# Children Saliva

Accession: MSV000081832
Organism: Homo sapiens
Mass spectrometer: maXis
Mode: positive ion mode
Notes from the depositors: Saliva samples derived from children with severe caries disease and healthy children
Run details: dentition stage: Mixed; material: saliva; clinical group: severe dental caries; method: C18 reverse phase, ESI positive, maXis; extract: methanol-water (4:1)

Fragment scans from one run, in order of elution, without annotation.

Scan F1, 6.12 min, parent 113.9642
<peak_mz>90.9453 103.9492 113.9634</peak_mz>
<RelativeIntensity>5 7 100</RelativeIntensity>

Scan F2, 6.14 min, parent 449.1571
<peak_mz>123.1149 131.0607 146.9769 186.0095 208.9250 253.0708 279.0913 288.8794 325.0657 332.9976 365.0966 367.1042 384.0923 408.1289 421.1297 424.1462 426.1420 427.1427 428.1437 444.1517 446.1461 447.1511</peak_mz>
<RelativeIntensity>11 12 11 11 13 12 14 11 12 11 15 25 13 32 32 17 100 17 16 25 12 10</RelativeIntensity>

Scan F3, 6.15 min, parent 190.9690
<peak_mz>81.0682 111.9688 140.9514 149.9386 150.1233 150.9548 167.9525 168.0049 172.0381 173.0687 173.9864 180.9567 189.0080</peak_mz>
<RelativeIntensity>3 3 25 39 3 15 100 13 15 28 7 12 10</RelativeIntensity>

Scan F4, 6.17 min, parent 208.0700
<peak_mz>81.0693 113.9622 131.9745 148.9704 153.0140 164.1470 164.9830 165.9352 176.9613 194.9730 201.0215 204.9655</peak_mz>
<RelativeIntensity>10 19 4 12 17 16 24 18 14 100 11 15</RelativeIntensity>

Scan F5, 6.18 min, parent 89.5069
<peak_mz>77.9997 83.0021 87.0029 88.0028</peak_mz>
<RelativeIntensity>39 24 100 17</RelativeIntensity>

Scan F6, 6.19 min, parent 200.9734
<peak_mz>89.0568 95.0834 101.0659 103.0767 112.9588 115.9790 131.9771 133.9881 137.9656 140.1063 141.9386 145.9332 155.9817 157.9902 158.9476 159.9681 160.9653 176.9731 177.9800 178.9933 196.9780 200.9702</peak_mz>
<RelativeIntensity>29 27 21 22 23 19 17 27 44 16 15 18 24 17 24 100 19 39 39 32 23 65</RelativeIntensity>

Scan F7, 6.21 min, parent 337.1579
<peak_mz>116.9740 165.0368 179.0525 227.0870 251.0740 253.0889 254.1551 255.1034 269.0890 271.1064 273.1132 275.1186 283.1457 291.1258 292.1248 296.1322 297.1402 309.1348 314.1410 315.1393 316.1441 337.1534</peak_mz>
<RelativeIntensity>5 7 8 6 9 15 5 64 8 15 42 6 12 65 8 28 6 12 100 14 18 27</RelativeIntensity>

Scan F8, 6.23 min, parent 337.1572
<peak_mz>165.0314 179.0510 197.0264 207.0829 251.0700 253.0867 255.1033 256.1107 269.0839 271.0979 273.1146 289.1270 291.1248 292.1274 294.1226 296.1292 296.1696 309.1318 314.1412 315.1421 316.1432 337.1561</peak_mz>
<RelativeIntensity>8 10 7 5 9 18 42 5 5 18 63 8 78 11 5 37 4 10 100 27 13 23</RelativeIntensity>

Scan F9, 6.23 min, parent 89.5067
<peak_mz>77.9970 82.9966 87.0032 87.5075</peak_mz>
<RelativeIntensity>27 15 100 22</RelativeIntensity>

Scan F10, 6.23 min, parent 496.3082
<peak_mz>117.0924 154.9896 253.0903 255.1030 256.1009 257.0997 271.1020 273.1141 280.8305 283.1671 291.1295 294.1134 296.1396 314.1466 315.1425 403.1880 453.1743 455.2745 456.2952 457.1971 473.2873 491.3036</peak_mz>
<RelativeIntensity>14 14 17 65 19 15 17 51 17 14 42 17 24 27 16 16 19 25 17 18 100 30</RelativeIntensity>

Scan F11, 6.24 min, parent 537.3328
<peak_mz>176.0486 177.0901 226.0948 253.0885 254.0989 255.1070 269.8570 271.0957 273.1189 275.1524 289.1272 291.1246 294.1367 296.1273 314.1456 337.1539 436.8173 444.0157 456.2852 473.2888 474.3203 496.3104</peak_mz>
<RelativeIntensity>23 19 18 27 36 83 19 22 36 24 20 52 29 24 100 44 20 19 35 90 19 85</RelativeIntensity>

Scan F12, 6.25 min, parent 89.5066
<peak_mz>77.9989 79.0179 82.9965 86.0049 87.0037</peak_mz>
<RelativeIntensity>42 6 10 5 100</RelativeIntensity>

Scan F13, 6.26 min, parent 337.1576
<peak_mz>97.9692 123.0399 139.0334 151.1453 164.1557 167.0568 183.0149 207.0795 223.0427 253.0917 254.1034 255.1186 271.0962 273.1159 291.1160 292.1457 294.0064 295.2263 296.1268 297.1323 314.1419 314.2303</peak_mz>
<RelativeIntensity>22 22 17 18 18 22 23 19 17 29 19 39 53 58 21 19 18 18 30 21 100 18</RelativeIntensity>

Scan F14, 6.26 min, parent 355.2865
<peak_mz>98.9710 144.0687 179.1081 182.9751 199.8865 241.0950 248.1592 256.1168 279.2242 283.1554 287.1479 291.1286 293.8915 313.1858 331.1398 331.3072 332.1598 332.2751 333.2169 336.0640 336.2397 355.2884</peak_mz>
<RelativeIntensity>22 19 15 14 21 16 17 13 14 15 14 21 14 22 16 39 15 13 14 15 16 100</RelativeIntensity>

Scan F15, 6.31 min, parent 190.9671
<peak_mz>95.0851 107.9292 132.9205 142.0441 149.9420 150.0091 150.9382 154.9917 167.9497 168.9500 176.0770</peak_mz>
<RelativeIntensity>31 19 27 33 100 4 37 30 66 29 7</RelativeIntensity>

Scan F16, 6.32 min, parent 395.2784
<peak_mz>155.0117 158.9955 206.0219 218.7906 224.1132 246.8696 257.0777 298.8519 311.1621 335.2545 337.1779 338.1880 345.9434 351.7721 352.1743 354.1636 354.2058 355.1868 370.1722 389.1771 393.0868 395.2726</peak_mz>
<RelativeIntensity>8 13 11 10 8 9 9 10 13 9 12 10 11 10 10 11 8 22 16 9 8 100</RelativeIntensity>

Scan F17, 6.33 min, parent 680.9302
<peak_mz>89.0610 177.1150 209.1216 221.1334 221.1554 247.2019 267.1357 290.0101 314.1348 320.8365 407.1985 472.2028 496.2528 496.2817 544.5457 603.5454 647.4634 672.4048 677.8813 678.4436 678.9420 680.9354</peak_mz>
<RelativeIntensity>27 45 28 58 30 49 28 29 30 27 40 26 26 29 28 31 26 50 30 36 43 100</RelativeIntensity>

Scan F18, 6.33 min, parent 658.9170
<peak_mz>119.0489 133.0845 167.0918 171.0567 177.0925 180.1110 202.1329 207.0974 247.2121 282.1069 291.2408 359.2554 423.3050 435.2131 436.6779 451.2554 541.6127 560.4687 612.3947 648.4343 656.4470 658.9075</peak_mz>
<RelativeIntensity>33 77 31 45 36 31 35 59 57 39 34 32 35 39 44 30 42 45 59 38 80 100</RelativeIntensity>

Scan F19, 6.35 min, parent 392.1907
<peak_mz>97.1220 101.0742 165.0372 184.0705 191.1469 253.1397 255.0627 257.0972 271.0689 283.1516 307.9683 308.8512 309.1541 327.2642 351.1271 351.1635 352.1818 355.2855 360.0192 367.1801 369.1740 370.1779</peak_mz>
<RelativeIntensity>41 23 31 24 36 21 24 23 24 27 35 28 23 22 22 28 34 22 24 21 100 25</RelativeIntensity>

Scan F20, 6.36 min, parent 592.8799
<peak_mz>133.0863 166.0924 196.1119 232.1249 247.2054 251.0859 263.2286 267.0080 295.2066 298.0257 305.8948 316.1793 362.7350 370.7032 383.8055 435.2576 564.3250 583.4005 584.3627 590.4301 590.9036 592.8853</peak_mz>
<RelativeIntensity>79 61 37 50 51 41 42 47 38 37 41 39 44 38 38 38 44 41 59 83 39 100</RelativeIntensity>

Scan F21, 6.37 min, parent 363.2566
<peak_mz>85.1039 87.0274 97.1040 99.0646 102.9844 103.9903 105.0386 112.1183 120.9952 121.0233 122.9944 127.1509 159.0486 167.1734 177.0599 241.2190 289.1812 290.2024 327.2755 345.2452 346.2597 363.2578</peak_mz>
<RelativeIntensity>12 8 4 4 8 5 47 5 78 6 4 7 3 6 25 6 28 7 4 49 11 100</RelativeIntensity>

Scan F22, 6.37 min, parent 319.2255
<peak_mz>97.0998 150.9989 151.9378 152.9480 164.8436 186.0215 196.0914 235.8644 236.7685 236.8086 236.8320 241.8953 253.8490 254.8337 272.8563 279.1938 294.8056 297.8618 298.9126 308.9640 317.0382 319.2225</peak_mz>
<RelativeIntensity>5 6 8 6 8 6 7 6 6 6 10 7 6 7 7 6 6 6 7 7 7 100</RelativeIntensity>

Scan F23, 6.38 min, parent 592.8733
<peak_mz>131.0686 160.0900 228.1253 247.0852 264.0983 315.1512 325.2483 335.1919 350.0886 400.1903 414.6894 428.2767 451.1651 451.2369 512.8407 517.2162 527.3088 542.6753 550.9881 564.1114 573.4105 590.4172</peak_mz>
<RelativeIntensity>38 81 40 40 46 38 67 68 70 41 50 67 40 39 42 50 45 45 60 48 84 100</RelativeIntensity>

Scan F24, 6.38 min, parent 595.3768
<peak_mz>88.9148 111.1164 115.9568 122.0668 138.0902 151.9775 177.1701 182.9717 244.1718 273.0454 274.0164 305.1151 313.1888 320.2237 369.1616 460.9935 473.0414 485.0335 524.4238 542.5872 569.8158 580.7159</peak_mz>
<RelativeIntensity>74 79 91 67 71 66 65 80 76 69 71 65 67 100 86 68 76 67 78 75 68 100</RelativeIntensity>

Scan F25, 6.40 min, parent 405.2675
<peak_mz>95.0879 97.0642 113.0664 115.0790 129.0403 147.0472 183.0443 184.0704 201.0588 219.0613 223.8348 264.2707 334.8023 345.2486 356.8587 363.1327 366.1774 387.2538 387.3135 388.2573 389.2695 405.2637</peak_mz>
<RelativeIntensity>7 82 7 17 14 35 26 7 12 11 8 17 7 9 7 7 7 100 9 20 8 84</RelativeIntensity>

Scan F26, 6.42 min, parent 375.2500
<peak_mz>227.9569 229.0675 254.1884 270.8352 281.2256 296.2148 299.2485 304.1541 309.8953 311.9861 313.1664 319.2137 327.9903 332.9933 333.8875 334.8129 337.1232 351.1173 353.8264 356.0297 360.0963 375.2510</peak_mz>
<RelativeIntensity>7 7 7 4 7 4 6 6 6 8 5 5 8 5 5 6 6 4 6 6 5 100</RelativeIntensity>

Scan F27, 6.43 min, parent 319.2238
<peak_mz>162.8382 172.9563 174.9664 215.9727 217.8573 226.8493 230.0491 231.8325 233.8908 236.8342 238.8280 268.0387 272.8551 276.0053 277.8614 278.0173 278.0798 285.2417 297.8738 311.8580 317.2436 319.2209</peak_mz>
<RelativeIntensity>32 15 14 12 11 11 14 6 12 26 10 19 41 19 7 17 15 20 9 14 14 100</RelativeIntensity>

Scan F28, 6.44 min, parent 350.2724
<peak_mz>118.9993 119.0199 137.0223 144.9947 165.0186 188.9511 221.9550 234.9250 237.0649 241.2131 242.2157 259.8850 269.1285 302.0726 305.0408 305.2118 306.2257 309.1458 327.1369 328.1646 348.2224 348.2615</peak_mz>
<RelativeIntensity>11 9 11 8 8 8 8 9 9 31 10 12 9 11 7 100 28 8 8 11 8 9</RelativeIntensity>

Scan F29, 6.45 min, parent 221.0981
<peak_mz>104.9594 111.9897 113.9644 116.9671 123.9797 146.9556 150.9055 153.8975 154.9597 159.9496 161.9503 162.9582 167.9760 170.0330 178.9747 179.9427 185.9916 190.9514 190.9983 202.9588 208.9544 209.9552</peak_mz>
<RelativeIntensity>78 60 71 59 11 52 48 48 50 69 56 58 100 55 49 40 94 53 39 47 53 53</RelativeIntensity>

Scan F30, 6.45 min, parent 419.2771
<peak_mz>103.0396 125.0006 128.1577 182.9724 184.0755 190.9618 207.1020 221.0445 221.0911 231.8727 247.0967 256.8981 283.1522 285.1099 358.7642 377.1798 379.1983 381.2610 401.2320 407.9227 408.8426 419.2754</peak_mz>
<RelativeIntensity>11 12 12 16 9 9 12 12 14 15 10 10 10 13 8 10 10 9 10 11 16 100</RelativeIntensity>

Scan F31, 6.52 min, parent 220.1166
<peak_mz>113.0676 116.9694 127.1588 146.9575 146.9766 155.9962 157.9867 176.1273 178.9463 185.9944 188.0022 189.0018 192.0262 193.1919 196.9518 199.0241 217.0379</peak_mz>
<RelativeIntensity>42 26 36 22 32 26 35 7 36 5 100 25 26 27 31 28 25</RelativeIntensity>

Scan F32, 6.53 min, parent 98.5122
<peak_mz>77.9984 82.9949 87.0044 87.0535 95.0084 96.0128 97.0099</peak_mz>
<RelativeIntensity>75 7 100 5 32 44 23</RelativeIntensity>

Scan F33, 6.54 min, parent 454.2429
<peak_mz>173.0099 187.0195 187.8573 212.0182 236.0012 240.0475 248.8704 251.0165 268.0381 286.0537 287.0554 355.1822 388.2256 413.1568 415.1144 431.1147 435.2656 436.3091 438.8188 438.9682 447.3173 454.2429</peak_mz>
<RelativeIntensity>7 23 5 11 8 8 6 5 30 48 15 8 5 6 5 11 5 10 6 6 5 100</RelativeIntensity>

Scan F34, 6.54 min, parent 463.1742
<peak_mz>93.0667 108.0820 162.9891 297.1437 298.0197 304.0589 341.0659 381.1108 397.1123 399.1261 401.0622 401.1214 412.0327 422.1589 427.2840 434.1581 436.3210 440.1532 442.1596 458.1651 460.1755 463.1721</peak_mz>
<RelativeIntensity>14 18 26 14 17 15 14 14 33 16 14 14 15 19 14 14 18 100 15 49 19 17</RelativeIntensity>

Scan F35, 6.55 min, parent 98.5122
<peak_mz>77.9985 82.9971 86.0094 87.0049 97.0075</peak_mz>
<RelativeIntensity>12 45 43 100 25</RelativeIntensity>

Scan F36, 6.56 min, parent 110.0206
<peak_mz>81.9371 82.9967 87.0056 87.9703 90.0107 95.9534 97.9369 99.0131 99.9473 110.0195</peak_mz>
<RelativeIntensity>6 14 34 6 15 9 11 29 21 100</RelativeIntensity>

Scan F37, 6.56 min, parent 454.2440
<peak_mz>158.0723 169.9655 187.0071 200.0409 212.0236 255.1572 264.2673 268.0449 281.8632 286.0512 299.2231 324.7172 331.1357 340.7960 355.1985 371.1714 406.3417 413.3030 416.1337 429.2303 435.8642 454.2449</peak_mz>
<RelativeIntensity>14 17 13 24 19 15 19 28 15 80 14 29 14 13 14 14 14 16 17 16 13 100</RelativeIntensity>

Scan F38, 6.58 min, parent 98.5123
<peak_mz>78.9990 87.0063 89.9382 90.0085 96.0061</peak_mz>
<RelativeIntensity>24 100 30 33 4</RelativeIntensity>

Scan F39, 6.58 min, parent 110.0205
<peak_mz>82.9961 87.0047 90.0075 91.0031 98.0064 99.0131 99.9491 100.0565 110.0201</peak_mz>
<RelativeIntensity>16 69 25 17 10 100 17 2 75</RelativeIntensity>

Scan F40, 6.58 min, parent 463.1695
<peak_mz>136.0914 178.9784 295.1086 316.9626 375.0867 377.1072 379.1050 381.1165 385.8225 392.1864 399.1241 406.3388 417.1465 418.1398 423.1478 424.2039 435.1500 440.1530 441.1551 460.1707 461.3342 463.1673</peak_mz>
<RelativeIntensity>19 15 15 18 17 15 37 78 15 16 44 18 30 28 16 15 44 100 19 25 16 24</RelativeIntensity>

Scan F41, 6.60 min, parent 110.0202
<peak_mz>77.9983 87.0040 91.0922 98.9578 99.0140 110.0186</peak_mz>
<RelativeIntensity>36 100 7 16 89 20</RelativeIntensity>

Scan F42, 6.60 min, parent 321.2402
<peak_mz>85.1031 133.0321 133.9243 148.9533 190.9735 202.9807 229.0570 241.1210 242.0435 259.8696 259.9013 263.1926 271.1062 274.8857 279.9142 296.9032 301.0777 303.2265 305.2117 305.2416 305.9078 321.2390</peak_mz>
<RelativeIntensity>5 6 3 6 3 5 6 4 2 3 3 3 3 4 2 3 3 4 4 2 3 100</RelativeIntensity>

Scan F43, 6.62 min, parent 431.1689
<peak_mz>86.0953 127.1181 207.0965 231.0667 258.0730 277.1883 303.0747 309.1399 330.9447 341.2413 353.1702 365.1497 371.1889 372.2152 383.4661 389.1514 390.1545 391.1391 409.1709 413.1863 427.8385 429.3191</peak_mz>
<RelativeIntensity>19 20 23 19 24 21 21 22 21 20 45 19 77 24 28 33 19 40 26 25 29 100</RelativeIntensity>

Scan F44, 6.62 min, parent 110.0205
<peak_mz>77.9996 81.9361 82.9992 86.0060 87.0045 89.0569 90.0075 90.9510 92.8990 96.0077 97.0085 97.9979 98.0098 98.9626 99.0122 99.0709 99.0891 100.0089 101.8936 110.0195</peak_mz>
<RelativeIntensity>19 3 1 4 31 2 7 5 2 14 3 4 4 4 53 1 1 4 2 100</RelativeIntensity>

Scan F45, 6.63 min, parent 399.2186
<peak_mz>83.0214 184.0762 191.0026 211.1073 225.0865 250.9796 264.2737 312.1728 337.0173 337.1124 341.7933 353.1748 356.2650 359.9993 361.1902 366.9991 376.9900 397.1532 397.2453 397.3200 397.3567 399.2146</peak_mz>
<RelativeIntensity>9 9 9 9 12 10 11 9 10 10 10 9 9 9 9 11 13 9 9 22 9 100</RelativeIntensity>

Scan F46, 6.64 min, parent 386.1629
<peak_mz>174.9082 176.9449 194.9614 207.2082 225.0595 254.2977 267.2683 268.2742 273.0963 276.0155 279.0753 283.0303 304.8416 308.2243 319.9718 325.1999 343.2314 345.0244 358.0839 361.2281 384.2193 384.2763</peak_mz>
<RelativeIntensity>27 100 44 24 25 30 22 33 23 25 28 31 24 22 30 23 47 41 24 23 22 29</RelativeIntensity>

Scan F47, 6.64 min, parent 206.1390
<peak_mz>76.0665 85.1015 129.9801 131.9808 158.1200 164.9797 173.9721 201.9946 202.0123 206.1362</peak_mz>
<RelativeIntensity>3 13 11 15 14 13 24 22 18 100</RelativeIntensity>

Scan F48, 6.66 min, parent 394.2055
<peak_mz>97.0968 101.0966 111.0803 120.9948 151.9789 172.9687 182.9345 184.0731 187.0440 253.1141 264.2679 298.0432 307.1974 327.1736 350.1627 353.1754 363.0820 363.1417 371.1894 372.1904 379.3110 394.2014</peak_mz>
<RelativeIntensity>30 42 29 35 30 28 37 27 33 37 28 32 65 33 27 53 42 49 100 79 42 72</RelativeIntensity>

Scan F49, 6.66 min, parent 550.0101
<peak_mz>95.0118 115.9611 177.0890 183.9245 184.0715 202.1730 231.8275 232.9257 246.9725 248.0826 283.1613 293.2079 309.8764 364.9798 371.1901 426.3538 449.0065 479.8803 499.2797 526.9938 528.0018 538.4952</peak_mz>
<RelativeIntensity>20 16 14 16 21 14 17 16 14 17 17 15 15 14 13 18 16 14 17 100 17 21</RelativeIntensity>

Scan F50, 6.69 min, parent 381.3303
<peak_mz>88.0735 124.0334 125.0411 136.9848 170.9804 235.9957 239.1664 277.2101 282.2101 295.1487 297.1514 305.2507 317.2324 331.0348 340.1844 347.2702 353.2136 363.2160 363.3165 364.3262 378.9411 381.3292</peak_mz>
<RelativeIntensity>3 7 4 6 6 5 3 4 3 3 4 4 5 4 4 7 5 7 15 4 6 100</RelativeIntensity>

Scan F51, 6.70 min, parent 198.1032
<peak_mz>85.1024 106.9970 111.9681 112.9546 112.9660 113.9415 113.9637 114.9615 131.9852 144.9542 156.9703 157.9989 174.0371 179.1817 180.9652 184.9898 185.9827 186.9915 187.9872</peak_mz>
<RelativeIntensity>25 15 11 8 10 11 88 11 36 4 10 11 13 14 12 9 100 8 10</RelativeIntensity>

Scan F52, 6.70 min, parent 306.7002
<peak_mz>85.0992 141.9571 144.9574 162.9677 169.0279 174.9727 180.9908 202.9787 203.1616 204.9820 205.9886 216.9780 222.9919 234.9909 236.9865 241.1233 246.0050 247.9371 253.0004 257.1375 259.1352 263.2312</peak_mz>
<RelativeIntensity>15 13 20 100 13 14 16 14 19 68 15 34 14 56 19 42 14 15 39 30 31 14</RelativeIntensity>

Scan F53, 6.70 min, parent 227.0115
<peak_mz>113.9613 131.9720 143.9781 155.9779 161.9664 163.9393 169.1914 183.1499 185.9843 186.9550 186.9778 191.0210 202.9857 203.9969 204.9613 211.0872 227.0150</peak_mz>
<RelativeIntensity>58 8 10 12 7 6 6 6 100 10 7 7 8 33 7 8 6</RelativeIntensity>

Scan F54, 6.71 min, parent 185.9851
<peak_mz>90.9465 101.9419 105.9350 113.9621 114.9681 119.9742 124.9563 128.9502 129.9738 131.9789 143.9595 145.1053 145.9275 154.9841 159.9689 161.9663 163.0956 163.1144 163.9436 169.0423 181.9562 185.9863</peak_mz>
<RelativeIntensity>28 26 50 100 23 43 24 51 30 32 27 29 59 24 18 20 17 37 45 23 30 53</RelativeIntensity>

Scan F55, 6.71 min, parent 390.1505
<peak_mz>152.0087 162.9235 163.1443 177.0876 180.9342 182.9379 196.9659 198.9420 219.2077 259.2304 283.1511 327.1940 348.1233 349.1251 350.1195 351.1217 351.1971 359.2007 367.1357 368.2325 369.1655 372.1949</peak_mz>
<RelativeIntensity>10 27 15 23 100 20 13 25 11 12 26 12 17 80 18 22 12 11 41 13 17 11</RelativeIntensity>

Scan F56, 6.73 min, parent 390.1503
<peak_mz>96.0489 99.0786 149.0169 149.1344 180.9378 182.9296 197.0390 198.9461 203.9239 207.0947 207.8836 244.8944 277.1411 283.1502 327.1832 349.1278 350.1264 360.2144 366.1910 367.8171 368.2994 370.2583</peak_mz>
<RelativeIntensity>26 27 27 27 100 28 33 57 24 28 23 23 34 39 22 52 24 21 37 21 21 28</RelativeIntensity>

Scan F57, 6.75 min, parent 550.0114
<peak_mz>113.9621 115.9647 185.1442 226.9222 232.9239 247.9896 251.9855 265.2534 297.0701 331.3016 339.1932 415.2607 453.9597 458.9824 479.9579 482.4997 505.3452 526.5316 526.9876 527.4870 528.0166 528.4949</peak_mz>
<RelativeIntensity>97 73 68 48 54 45 43 51 56 46 60 48 45 46 54 53 47 49 100 76 47 54</RelativeIntensity>

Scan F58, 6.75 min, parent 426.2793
<peak_mz>114.0909 124.0353 133.0260 138.0679 171.0650 184.0721 184.9550 215.0594 251.1481 258.0897 260.1172 296.1049 313.1926 324.3261 327.1709 339.1836 360.2476 370.1672 389.3323 402.1786 405.1589 426.2755</peak_mz>
<RelativeIntensity>15 9 10 12 14 25 11 8 11 13 9 7 19 11 10 9 9 9 9 8 13 100</RelativeIntensity>

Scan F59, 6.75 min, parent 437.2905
<peak_mz>87.0554 95.0923 152.9298 167.1214 171.1041 195.0107 195.1218 233.0846 237.9964 250.9460 251.0898 254.0951 307.1904 345.1619 346.1660 357.2046 362.0507 400.2614 403.2265 412.1626 415.2023 437.2845</peak_mz>
<RelativeIntensity>15 18 10 13 16 13 13 10 9 10 12 13 32 10 10 13 10 13 9 15 11 100</RelativeIntensity>

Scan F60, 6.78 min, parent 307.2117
<peak_mz>97.9691 99.1171 109.0927 121.0134 121.0664 153.0101 154.0023 159.9669 171.0104 205.1166 223.1313 239.1100 246.1425 260.0556 264.9938 265.1174 271.1452 278.0729 286.8628 289.2128 305.2394 307.2137</peak_mz>
<RelativeIntensity>21 15 11 12 17 14 9 13 10 15 12 31 11 18 8 9 16 12 14 19 25 100</RelativeIntensity>

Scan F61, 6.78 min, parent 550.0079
<peak_mz>115.9590 183.9533 229.9242 235.0853 247.1345 266.0498 290.9279 299.2562 311.1513 352.9598 354.8293 367.1735 388.3437 446.0945 508.1643 515.0776 526.9913 527.5081 530.2631 538.5101 538.9985 540.9877</peak_mz>
<RelativeIntensity>37 30 29 19 16 16 16 24 15 17 21 15 15 16 15 16 100 15 16 20 23 22</RelativeIntensity>

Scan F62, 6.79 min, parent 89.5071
<peak_mz>77.9977 83.9954 87.0047 87.0959</peak_mz>
<RelativeIntensity>25 16 100 3</RelativeIntensity>

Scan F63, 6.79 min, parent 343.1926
<peak_mz>133.9669 159.0233 174.9536 177.0232 178.0160 197.1516 203.1550 205.1163 251.9363 261.8052 265.2532 278.2346 288.2080 302.8289 309.2777 323.6803 325.3144 326.2978 327.2910 341.1817 341.2540 343.1951</peak_mz>
<RelativeIntensity>7 10 7 9 6 6 10 7 8 7 7 8 7 11 8 6 6 7 6 6 13 100</RelativeIntensity>
